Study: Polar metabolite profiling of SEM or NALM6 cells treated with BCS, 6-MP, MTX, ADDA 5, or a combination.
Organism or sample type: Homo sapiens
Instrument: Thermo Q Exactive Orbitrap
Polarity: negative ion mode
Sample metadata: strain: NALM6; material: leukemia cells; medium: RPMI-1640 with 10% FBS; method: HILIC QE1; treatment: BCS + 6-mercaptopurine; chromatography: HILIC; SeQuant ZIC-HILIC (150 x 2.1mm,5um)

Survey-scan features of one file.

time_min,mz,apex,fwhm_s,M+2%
4.05,350.976,1.7e8,18,8
4.05,275.980,7.8e7,4,-
4.05,273.977,7.8e7,4,9
4.05,303.975,6.4e7,4,1
4.05,276.988,5.1e7,18,-
4.05,260.981,4.4e7,3,-
4.05,260.993,4.3e7,18,-
4.05,231.990,4.0e7,3,-
4.05,233.982,3.7e7,3,-
4.05,261.981,2.9e7,18,-
4.05,242.982,2.6e7,3,-
4.05,227.005,2.4e7,3,-
4.05,228.013,1.9e7,4,-
4.05,244.973,1.4e7,4,-
4.05,230.982,1.2e7,3,-
4.05,794.934,1.0e7,5,-
4.05,228.979,6.9e6,3,-
4.10,410.960,1.2e7,4,-
4.10,213.982,7.5e6,6,-
4.12,350.976,1.1e8,3,-
4.12,396.971,2.4e7,6,-
4.12,227.005,1.7e7,3,-
4.12,257.964,1.0e7,4,-
4.23,139.989,3.3e7,6,-
4.23,155.993,2.5e7,29,-
4.23,394.992,2.0e7,11,-
4.26,350.976,1.5e8,18,-
4.26,245.982,2.7e7,25,-
4.26,87.885,2.0e7,13,-
4.26,216.979,1.4e7,24,-
4.26,230.982,1.2e7,24,-
4.26,124.994,9.9e6,29,-
4.26,111.994,7.7e6,32,-
4.26,228.997,6.7e6,16,-
4.28,397.964,3.8e7,10,-
4.28,625.950,1.1e7,5,-
4.28,395.000,6.9e6,8,-
4.28,138.986,5.4e8,27,-
4.28,152.989,1.2e8,32,2
4.28,233.982,3.3e7,25,-
4.28,244.973,1.5e7,21,-
4.28,198.990,1.3e7,35,-
4.28,172.023,1.2e7,30,-
4.28,170.995,1.1e7,32,-
4.28,201.002,1.0e7,17,-
4.28,171.015,8.3e6,22,-
4.30,257.982,3.4e9,25,-
4.30,259.978,2.9e8,25,10
4.30,232.974,4.8e7,25,-
4.31,242.982,2.1e7,25,-
4.31,112.987,7.7e6,17,-
4.34,230.990,2.4e7,18,-
4.34,351.979,2.1e7,18,-
4.34,227.005,2.0e7,18,-
4.34,228.013,1.7e7,24,-
4.34,213.992,1.6e7,29,-
4.34,231.983,1.6e7,24,-
4.34,203.995,9.1e6,29,-
4.34,162.002,8.3e6,22,-
4.34,151.981,7.9e6,24,-
4.34,175.010,7.8e6,22,-
4.34,261.974,6.9e6,10,-
4.36,168.984,2.9e7,32,-
4.36,258.000,9.6e6,8,-
4.39,205.987,4.2e7,32,-
4.39,204.979,1.2e7,24,-
4.39,123.999,1.1e7,29,-
4.39,193.008,1.1e7,30,-
4.39,309.985,9.0e6,8,-
4.39,201.992,8.7e6,29,-
4.39,106.996,8.5e6,30,-
4.39,153.992,8.4e6,16,-
4.39,171.988,7.7e6,19,-
4.41,410.960,7.1e6,8,-
4.42,258.985,5.1e8,25,-
4.42,229.987,2.1e8,25,-
4.42,169.992,1.7e8,32,-
4.42,196.979,4.0e7,19,-
4.42,231.990,3.3e7,25,-
4.42,200.018,3.2e7,32,-
4.42,140.982,2.5e7,32,-
4.42,217.987,1.9e7,32,-
4.42,352.971,1.4e7,17,-
4.42,215.995,7.6e6,22,-
4.42,228.979,6.8e6,25,-
4.44,138.002,7.5e6,16,-
4.46,625.950,2.7e7,4,-
4.47,181.992,7.0e6,21,-
4.55,790.939,7.4e8,6,23
4.55,153.997,5.6e8,30,-
4.55,276.988,5.8e7,5,-
4.55,245.972,5.2e7,4,-
4.55,87.885,2.5e7,6,-
4.55,625.950,2.4e7,4,-
4.55,641.945,2.4e7,4,-
4.55,87.884,2.0e7,6,-
4.55,394.944,1.3e7,4,-
4.57,394.965,3.3e9,6,8
4.57,306.986,8.6e8,6,8
4.57,350.976,1.5e8,6,7
